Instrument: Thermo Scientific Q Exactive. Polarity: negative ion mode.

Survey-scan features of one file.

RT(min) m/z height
3.02 243.010 1.1e5
3.02 181.009 7.9e4
3.02 165.056 7.2e4
3.02 148.906 4.5e4
3.02 216.041 4.1e4
3.02 294.094 2.9e4
3.03 204.971 7.7e4
3.03 151.026 5.2e4
3.03 236.971 4.2e4
3.03 286.974 3.4e4
3.03 161.036 3.2e4
3.04 141.070 2.6e5
3.04 130.135 2.1e5
3.04 295.050 8.3e4
3.04 246.981 7.2e4
3.05 130.040 2.1e5
3.05 123.989 3.8e4
3.05 83.050 3.0e4
3.06 216.098 4.4e4
3.06 229.144 3.4e4
3.07 83.049 6.5e4
3.07 171.958 3.9e4
3.08 74.024 1.2e5
3.08 99.926 9.6e4
3.08 185.118 8.2e4
3.08 144.067 6.0e4
3.08 102.020 5.4e4
3.08 120.988 4.1e4
3.08 182.922 2.8e4
3.09 79.957 1.7e5
3.09 83.001 7.2e4
3.09 139.015 3.7e4
3.09 121.073 3.3e4
3.10 237.210 4.6e4
3.10 341.076 4.6e4
3.10 177.092 3.3e4
3.10 288.013 2.9e4
3.11 122.025 4.7e4
3.12 116.035 2.8e5
3.12 254.015 1.3e5
3.12 201.088 3.1e4
3.13 322.069 1.4e5
3.13 143.916 8.4e4
3.13 215.104 8.3e4
3.13 181.029 5.3e4
3.14 122.033 2.7e5
3.14 384.088 2.3e5
3.14 259.073 1.9e5
3.14 319.094 1.7e5
3.14 131.084 1.3e5
3.14 144.030 1.1e5
3.14 201.113 1.0e5
3.14 167.021 7.1e4
3.14 497.172 6.4e4
3.14 182.997 4.7e4
3.14 121.072 4.5e4
3.14 227.092 4.4e4
3.14 182.009 4.2e4
3.14 163.076 3.4e4
3.14 349.187 3.2e4
3.15 362.106 3.1e5
3.15 271.004 3.0e5
3.15 184.958 1.9e5
3.15 337.044 1.6e5
3.15 350.109 1.6e5
3.15 245.103 1.1e5
3.15 527.133 1.0e5
3.15 200.020 9.3e4
3.15 238.088 8.8e4
3.15 279.095 8.4e4
3.15 185.022 8.2e4
3.15 173.093 8.1e4
3.15 360.072 7.3e4
3.15 349.081 7.2e4
3.15 299.092 7.1e4
3.15 229.108 6.5e4
3.15 287.034 6.4e4
3.15 238.091 6.3e4
3.15 172.025 5.9e4
3.15 475.190 5.9e4
3.15 142.051 5.2e4
3.15 125.097 5.1e4
3.15 185.045 4.9e4
3.15 180.981 4.7e4
3.15 156.030 4.6e4
3.15 126.020 4.4e4
3.15 125.036 3.9e4
3.15 276.055 3.7e4
3.15 262.003 3.7e4
3.15 196.073 3.6e4
3.15 127.052 3.5e4
3.15 273.000 3.3e4
3.15 197.082 3.3e4
3.15 286.141 3.3e4
3.15 163.061 3.1e4
3.15 155.035 3.1e4
3.15 333.043 3.1e4
3.16 171.066 3.1e5
3.16 305.045 2.8e5
3.16 135.030 2.4e5
3.16 96.960 2.2e5
3.16 71.013 2.1e5
3.16 125.007 1.5e5
3.16 105.019 1.4e5
3.16 181.014 1.3e5
3.16 263.113 1.2e5
3.16 278.070 1.0e5
3.16 250.068 8.6e4
3.16 149.045 8.2e4
3.16 213.077 7.5e4
3.16 221.067 7.3e4
3.16 125.004 7.2e4
3.16 179.056 6.8e4
3.16 179.035 6.3e4
3.16 191.020 6.2e4
3.16 199.038 5.9e4
3.16 182.046 5.5e4
3.16 215.067 5.5e4
3.16 250.039 5.0e4
3.16 132.030 4.8e4
3.16 145.062 4.7e4
3.16 200.986 4.6e4
3.16 177.040 4.5e4
3.16 157.014 4.0e4
3.16 141.092 3.9e4
3.16 319.140 3.7e4
3.16 215.129 3.4e4
3.16 167.046 3.4e4
3.16 243.087 3.4e4
3.16 96.977 3.0e4
3.16 245.139 3.0e4
3.17 99.006 3.1e5
3.17 154.966 2.0e5
3.17 249.022 1.7e5
3.17 203.092 1.5e5
3.17 173.057 1.2e5
3.17 127.077 1.2e5
3.17 233.103 1.2e5
3.17 201.040 1.1e5
3.17 112.041 1.1e5
3.17 207.956 8.4e4
3.17 215.056 7.9e4
3.17 106.981 7.6e4
3.17 199.969 7.5e4
3.17 147.030 7.2e4
3.17 199.061 6.0e4
3.17 168.981 5.7e4
3.17 229.072 5.3e4
3.17 231.124 5.0e4
3.17 170.046 4.0e4
3.17 257.103 3.8e4
3.17 217.035 3.8e4
3.17 81.953 3.5e4
3.17 139.051 3.4e4
3.17 132.900 3.2e4
3.17 285.134 2.8e4
3.18 252.055 2.8e5
3.18 219.087 2.6e5
3.18 173.045 1.9e5
3.18 122.976 1.9e5
3.18 231.087 1.5e5
3.18 217.108 1.3e5
3.18 217.072 8.6e4
3.18 235.082 6.5e4
3.18 249.098 6.4e4
3.18 124.991 6.3e4
3.18 247.119 5.6e4
3.18 273.098 4.8e4
3.18 133.014 4.3e4
3.18 305.124 4.2e4
3.18 230.103 3.6e4
3.18 80.965 3.6e4
3.18 418.000 3.6e4
3.18 259.082 3.5e4
3.18 287.114 3.4e4
3.19 187.061 3.2e5
3.19 238.039 1.9e5
3.19 187.025 9.4e4
3.19 150.023 8.7e4
3.19 203.056 8.0e4
3.19 135.895 6.2e4
3.19 247.082 6.2e4
3.19 261.098 6.2e4
3.19 207.051 4.5e4
3.19 209.012 4.0e4
3.19 233.067 3.7e4
3.19 239.023 3.5e4
3.19 345.155 3.2e4
3.20 143.071 3.2e5
3.20 136.892 2.0e5
3.20 76.970 4.9e4
3.20 121.972 4.1e4
3.20 139.040 3.1e4
3.20 164.000 3.0e4
3.20 168.030 2.9e4
3.21 189.077 1.8e5
3.21 210.008 4.8e4
3.21 191.056 4.4e4
3.22 186.104 2.3e5
3.22 201.077 2.0e5
3.22 157.051 1.6e5
3.22 265.083 1.6e5
3.22 138.971 7.8e4
3.22 141.056 7.1e4
3.22 154.982 4.7e4
3.22 206.075 4.0e4
3.22 371.020 3.7e4
3.22 166.018 3.5e4
3.23 175.061 2.0e5
3.23 143.035 8.4e4
3.23 95.980 4.7e4
3.23 144.075 3.5e4
3.23 165.067 3.3e4
3.24 99.045 1.5e5
3.24 145.070 7.0e4
3.24 83.049 6.9e4
3.24 91.030 4.2e4
3.24 105.046 3.9e4
3.24 118.005 3.5e4
3.24 213.052 3.4e4
3.24 128.045 3.1e4
3.25 153.990 3.6e4
3.25 194.906 3.6e4
3.25 154.051 3.3e4
3.25 329.161 3.1e4
3.25 213.113 3.0e4
3.26 115.077 2.5e5
3.26 82.030 1.5e5
3.26 293.176 1.4e5
3.26 243.124 9.7e4
3.26 227.202 9.4e4
3.26 158.009 9.2e4
3.26 166.996 4.4e4
3.26 170.080 3.8e4
3.26 83.050 3.5e4
3.26 112.052 3.4e4
3.26 265.148 3.0e4
3.26 183.963 2.8e4
3.27 297.243 7.8e4
3.27 271.228 5.4e4
3.27 242.078 4.3e4
3.27 157.006 4.0e4
3.27 271.119 3.6e4
3.27 292.011 3.5e4
3.27 460.330 3.4e4
3.27 223.916 3.0e4
3.28 297.153 2.5e5
3.28 265.075 1.5e5
3.28 106.041 1.2e5
3.28 246.005 1.2e5
3.28 312.172 9.7e4
3.28 181.966 9.7e4
3.28 375.202 3.9e4
3.28 260.122 3.2e4
3.28 172.106 3.0e4
3.29 131.084 2.1e5
3.29 284.267 1.6e5
3.29 226.075 1.0e5
3.29 233.155 7.9e4
3.29 102.028 7.1e4
3.29 136.991 6.2e4
3.29 205.160 6.1e4
3.29 119.947 5.9e4
3.29 125.061 5.6e4
3.29 193.108 3.1e4
3.29 120.017 2.9e4
3.29 252.073 2.9e4
3.30 166.996 7.6e4
3.30 213.094 5.7e4
3.30 241.217 5.2e4
3.30 236.096 4.3e4
3.30 269.139 3.7e4
3.30 225.113 3.0e4
3.30 393.213 2.9e4
3.31 169.087 1.2e5
3.31 144.959 7.3e4
3.31 145.071 6.6e4
3.31 180.034 6.6e4
3.31 192.105 3.6e4
3.31 317.160 7.3e4
3.31 239.060 6.0e4
3.31 298.156 5.6e4
3.31 196.011 5.3e4
3.31 229.992 4.8e4
3.31 188.046 4.0e4
3.32 140.035 1.2e5
3.32 301.217 8.6e4
3.32 96.046 8.2e4
3.32 94.030 7.6e4
3.32 92.928 3.7e4
3.32 522.322 3.0e4
3.32 405.213 3.0e4
3.32 123.045 2.8e4
3.33 156.998 8.6e4
3.33 118.023 3.7e4
3.33 379.197 3.7e4
3.33 227.129 3.5e4
3.34 131.035 3.3e5
3.34 143.108 2.5e5
3.34 126.056 1.9e5
3.34 281.248 1.0e5
3.34 430.390 7.6e4
3.34 144.958 6.7e4
3.34 211.134 5.3e4
3.36 256.236 2.5e5
3.36 140.964 1.4e5
3.36 184.025 6.2e4
3.36 250.145 4.2e4
3.36 183.992 3.2e4
3.36 154.947 2.8e4
3.37 120.020 2.8e4
3.37 131.071 2.2e5
3.37 87.045 1.6e5
3.37 86.025 4.9e4
3.37 327.181 3.1e4
3.38 156.001 1.4e5
3.38 114.936 1.3e5
3.38 181.135 7.0e4
3.38 206.942 5.9e4
3.38 176.984 3.4e4
3.38 519.347 3.2e4
3.38 115.007 2.8e4
3.39 72.009 3.2e4
3.39 115.921 3.1e4
3.39 132.992 2.8e4
3.40 83.001 5.5e4
3.40 177.092 4.7e4
3.40 78.919 4.0e4
3.40 391.197 4.0e4
3.40 253.217 3.8e4
3.40 158.127 3.6e4
3.40 99.020 3.5e4
3.41 149.061 4.5e4
3.42 151.061 4.8e4
3.42 100.040 4.6e4
3.42 161.936 4.5e4
3.42 155.108 3.9e4
3.42 313.165 3.1e4
3.42 253.145 2.8e4
3.43 141.071 1.6e5
3.43 299.202 8.3e4
3.43 269.212 6.1e4
3.43 294.094 4.2e4
3.43 121.073 3.7e4
3.43 295.264 3.4e4
3.43 315.181 3.1e4
3.43 419.229 2.9e4
3.43 279.233 2.9e4
3.44 199.170 2.4e5
3.44 114.936 1.5e5
3.44 322.069 4.2e4
3.44 202.072 3.3e4
3.44 295.050 3.1e4
3.46 213.113 3.1e4
3.47 157.123 3.3e5
3.48 171.139 1.9e5
3.48 140.963 1.2e5
3.48 124.052 9.5e4
3.48 269.249 3.8e4
3.49 109.041 1.2e5
3.49 339.200 7.5e4
3.49 402.359 4.7e4
3.49 213.186 4.5e4
3.49 362.106 3.0e4
3.49 139.040 2.9e4
3.50 156.005 5.1e4
3.50 162.982 2.8e4
3.51 83.050 4.8e4
3.51 144.111 2.9e4
3.52 253.086 1.1e5
3.52 230.047 8.3e4
3.52 277.084 3.1e4
3.53 108.046 5.6e4
3.53 255.197 3.7e4
3.54 120.987 4.1e4
3.55 117.929 4.3e4
3.56 114.936 1.3e5
3.56 200.174 3.6e4
3.57 80.917 4.1e4
3.57 142.925 3.3e4
3.58 241.156 3.7e4
3.58 120.017 3.1e4
3.61 131.043 2.9e4
3.62 164.058 1.0e5
3.63 140.994 4.8e4
3.67 140.964 1.9e5
3.67 83.001 6.1e4
3.67 157.871 3.0e4
3.68 146.046 3.4e4
3.69 114.936 1.4e5
3.70 130.040 3.4e5
3.70 123.964 1.0e5
3.70 120.988 3.7e4
3.72 141.070 1.9e5
3.72 101.061 1.6e5
3.72 165.034 5.5e4
3.72 204.971 3.8e4
3.73 185.155 6.1e4
3.73 142.998 3.8e4
3.73 246.981 3.4e4
